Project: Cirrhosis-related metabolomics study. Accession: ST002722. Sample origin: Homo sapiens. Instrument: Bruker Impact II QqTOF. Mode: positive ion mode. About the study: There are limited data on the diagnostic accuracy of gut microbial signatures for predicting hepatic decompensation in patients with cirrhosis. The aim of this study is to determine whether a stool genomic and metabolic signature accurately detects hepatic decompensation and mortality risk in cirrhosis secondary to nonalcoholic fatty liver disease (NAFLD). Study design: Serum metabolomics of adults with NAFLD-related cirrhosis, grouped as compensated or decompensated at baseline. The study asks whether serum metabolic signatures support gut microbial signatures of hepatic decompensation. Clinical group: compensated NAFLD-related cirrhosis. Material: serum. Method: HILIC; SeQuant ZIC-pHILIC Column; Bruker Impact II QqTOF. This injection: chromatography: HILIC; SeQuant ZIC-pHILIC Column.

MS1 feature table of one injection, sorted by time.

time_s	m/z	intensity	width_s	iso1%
210	767.397	6.5e3	30	42
210	791.397	3.1e3	42	-
213	238.096	2.0e4	27	15
213	100.080	1.7e4	15	-
213	178.095	4.3e3	18	-
216	583.263	1.4e4	59	41
216	581.248	6.0e3	59	-
225	118.091	9.9e3	15	-
234	452.285	3.3e3	51	-
237	203.133	5.3e3	18	-
237	220.161	4.4e3	15	-
237	435.258	4.0e3	48	-
237	231.129	3.0e3	18	-
240	582.254	5.0e3	63	-
240	164.079	3.4e3	15	-
243	181.077	8.5e4	18	10
243	615.323	4.6e3	21	42
243	591.324	3.6e3	18	-
246	762.944	2.6e3	72	-
246	797.965	2.6e3	51	-
246	745.528	2.6e3	131	-
249	818.577	3.1e3	45	-
252	243.140	5.0e3	15	-
252	774.549	2.7e3	125	48
252	815.382	2.5e3	60	-
252	780.358	2.5e3	75	-
255	134.065	2.4e4	21	10
255	232.161	6.0e3	42	-
255	151.092	5.7e3	21	-
255	109.080	2.8e3	18	-
255	800.569	2.6e3	60	-
255	765.747	2.5e3	66	-
255	214.149	2.5e3	39	-
255	812.575	2.5e3	42	-
258	155.087	2.0e4	18	10
258	128.075	1.0e4	18	-
258	758.578	9.4e3	21	49
258	806.573	4.5e3	39	-
258	237.139	3.6e3	15	-
258	798.164	2.8e3	45	-
258	786.610	2.7e3	18	-
258	789.558	2.7e3	51	-
258	801.369	2.6e3	39	-
258	794.966	2.5e3	54	-
258	771.548	2.5e3	98	-
261	703.583	1.3e4	12	44
261	204.111	3.8e3	9	-
264	524.379	3.4e5	18	27
264	544.347	2.3e4	18	35
264	568.347	1.1e4	12	39
264	1003.715	5.8e3	18	54
267	522.363	1.1e5	24	30
267	520.347	7.7e4	24	31
267	480.352	1.1e4	18	34
267	510.364	1.0e4	27	32
267	546.362	8.4e3	18	47
267	975.687	6.0e3	15	48
270	496.347	1.0e6	30	24
270	991.682	1.9e5	24	55
270	989.668	5.4e3	23	-
273	494.331	1.2e4	32	28
273	508.384	5.9e3	38	32
273	482.332	5.1e3	35	32
273	496.306	4.1e3	23	-
273	518.332	2.9e3	26	28
282	123.060	4.6e3	20	-
291	203.097	5.6e3	23	-
291	185.086	4.7e3	23	-
291	642.161	3.7e3	44	-
293	189.118	1.2e4	29	12
293	643.168	2.6e3	32	-
296	583.263	1.0e4	44	39
296	171.107	8.4e3	26	-
296	223.124	5.2e3	17	-
296	206.144	4.6e3	32	-
299	644.162	2.5e3	41	52
308	153.071	3.0e3	65	-
320	155.112	5.2e3	27	-
320	191.133	3.3e3	27	-
320	173.123	3.2e3	32	-
320	539.119	2.8e3	38	-
323	945.663	5.6e3	18	58
323	450.329	4.5e3	21	31
323	796.459	3.8e3	24	48
326	243.140	5.0e4	12	13
326	301.126	4.2e3	21	-
326	319.136	3.7e3	18	-
326	197.134	2.7e3	15	-
326	814.468	2.6e3	18	57
329	758.578	9.0e3	18	56
329	209.108	3.7e3	12	-
329	786.609	3.7e3	21	59
329	806.574	3.3e3	27	57
329	784.591	3.0e3	24	-
332	701.567	5.0e3	12	49
332	675.552	3.6e3	9	-
332	850.599	2.6e3	24	-
338	991.681	3.0e5	18	51
338	524.379	2.0e5	92	27
338	522.363	7.4e4	78	32
338	544.348	1.4e4	54	31
338	1003.714	5.1e3	18	65
338	546.362	4.7e3	81	40
338	568.348	4.4e3	62	-
338	976.686	3.1e3	15	-
341	496.347	1.1e6	65	24
341	520.348	6.6e4	65	30
341	494.332	1.3e4	51	33
341	482.368	1.3e4	91	-
341	468.316	1.3e4	32	-
341	989.666	9.2e3	15	55
341	510.364	9.0e3	89	32
341	480.353	6.8e3	89	-
341	978.689	5.1e3	18	40
341	964.658	3.6e3	18	-
344	482.332	1.1e4	39	33
344	536.342	7.5e3	21	-
344	508.384	7.5e3	92	-
344	438.305	4.3e3	15	-
344	560.343	3.8e3	21	34
344	949.631	3.0e3	12	-
344	961.662	2.9e3	15	50
344	466.336	2.8e3	24	33
347	930.593	6.6e3	50	53
347	454.300	6.4e3	29	31
349	906.594	4.4e3	56	58
352	417.247	3.0e3	87	30
355	509.388	3.0e3	89	-
361	435.258	6.9e3	87	-
361	393.247	4.5e3	87	-
361	73.068	2.8e3	87	-
364	643.388	3.7e3	21	49
371	459.258	2.5e3	127	34
374	428.284	4.2e3	83	28
377	411.258	3.7e3	87	35
383	452.285	6.2e3	85	-
394	120.070	2.8e3	32	-
396	476.285	2.7e3	85	-
399	240.108	4.1e3	14	-
413	181.059	5.7e3	11	-
413	510.398	3.2e3	66	-
416	518.331	3.2e3	89	33
421	113.039	1.3e4	10	-
421	201.093	5.5e3	20	14
421	245.083	4.2e3	12	-
425	137.051	1.3e4	9	6
428	495.291	5.2e3	16	-
430	121.077	2.6e4	13	-
430	471.291	4.5e3	19	29
438	153.046	8.8e3	13	-
438	247.150	7.3e3	21	19
460	452.285	3.6e3	88	-
460	114.071	2.8e3	41	-
463	130.055	2.7e5	19	6
463	84.048	1.6e4	19	4
463	259.099	1.2e4	16	14
463	152.037	8.6e3	19	13
463	158.123	7.7e3	16	14
463	178.092	4.9e3	11	-
468	147.081	4.9e3	30	-
468	129.071	4.4e3	33	-
468	328.147	2.7e3	35	-
471	114.059	5.1e3	11	-
473	172.102	3.5e3	14	-
479	144.107	1.3e5	13	8
482	130.091	1.1e4	10	-
484	187.077	6.9e4	19	8
484	373.142	1.3e4	16	19
484	76.043	2.8e3	19	-
486	261.187	3.3e3	10	-
489	118.091	1.3e6	14	6
489	235.171	1.2e5	14	11
492	169.066	2.7e3	19	-
497	245.083	3.9e3	13	-
501	130.091	8.4e3	15	8
502	258.115	1.4e4	13	12
512	261.151	3.9e3	13	21
519	138.060	1.1e4	8	-
523	134.032	5.6e3	11	-
523	104.075	2.5e4	9	6
523	146.086	3.3e3	11	-
529	168.074	3.6e3	33	-
535	166.092	1.2e6	15	10
535	120.085	6.4e5	15	8
535	149.065	2.8e4	15	11
535	103.058	1.5e4	15	-
535	131.054	1.3e4	15	10
535	162.117	6.8e3	12	-
535	107.053	5.0e3	15	-
535	331.172	4.7e3	12	24
535	229.161	4.3e3	18	-
541	116.075	1.8e6	15	7
541	70.069	1.2e5	15	4
541	231.140	1.9e4	12	-
544	212.101	6.9e4	30	9
544	327.165	1.2e4	15	17
544	138.057	8.3e3	9	-
544	116.061	3.9e3	12	-
550	148.102	1.5e4	12	-
550	74.027	4.1e3	12	-
